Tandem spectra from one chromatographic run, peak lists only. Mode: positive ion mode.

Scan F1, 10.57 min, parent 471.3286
453.3331 370
251.1636 999
203.1785 448
124.9994 590
109.1009 490
95.0849 424
89.0592 394

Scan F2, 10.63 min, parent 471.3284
453.3351 719
124.9994 683
109.1008 868
89.0589 999

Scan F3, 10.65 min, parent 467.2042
467.2027 999
355.0782 977
311.0886 508
242.9535 293
198.9639 363
117.0540 127

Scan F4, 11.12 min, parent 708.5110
663.4485 49
607.3881 340
551.3258 999
495.2635 984
439.2018 79

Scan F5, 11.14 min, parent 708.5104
663.4538 41
607.3878 378
551.3257 980
495.2635 999
439.2009 87

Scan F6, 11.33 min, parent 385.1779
385.2904 266
385.2504 29
385.1777 999
385.1424 136
384.3220 5
384.1313 6

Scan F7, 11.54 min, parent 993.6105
993.6072 999
902.7161 26
881.4843 26
701.0739 22
681.3770 116
629.8031 35
535.3214 180
529.9138 25
481.2740 151
443.9075 23
429.0985 24
350.8229 27
319.3152 27
313.2357 116
245.1522 23
196.0167 25
111.9077 21
89.9983 23
58.0058 24

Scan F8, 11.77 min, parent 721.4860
721.4830 999
495.2904 156
493.2748 262
469.2751 442
467.2596 386
397.2732 764
347.2925 49
309.2412 34
285.2422 47
283.2256 73
185.0417 32
119.0855 45

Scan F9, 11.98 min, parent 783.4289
783.4257 514
556.2217 102
555.2184 999
329.0258 47
273.1792 91
270.9846 99

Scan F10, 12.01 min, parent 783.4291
783.4253 483
556.2209 215
555.2180 999
329.0263 60
273.1787 89
270.9845 96

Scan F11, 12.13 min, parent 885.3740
723.4966 204
721.4818 999
495.2910 62
493.2747 265
469.2748 839
285.2408 81

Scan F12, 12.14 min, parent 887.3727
725.5013 60
723.4932 497
721.4817 999
495.2840 85
494.2789 63
493.2751 313
471.2813 123
470.2796 116
469.2742 774
309.2462 48
285.2423 125

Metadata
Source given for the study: environmental samples
Acquired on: LTQ Orbitrap Elite
Study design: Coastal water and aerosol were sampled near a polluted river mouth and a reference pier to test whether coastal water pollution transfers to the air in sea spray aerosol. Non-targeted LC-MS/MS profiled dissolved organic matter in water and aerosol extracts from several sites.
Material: seawater or river water
Setting: pier ocean water
Extract: PPL solid-phase extraction
Latitude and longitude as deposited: 32.87 N, 117.26 W
Method: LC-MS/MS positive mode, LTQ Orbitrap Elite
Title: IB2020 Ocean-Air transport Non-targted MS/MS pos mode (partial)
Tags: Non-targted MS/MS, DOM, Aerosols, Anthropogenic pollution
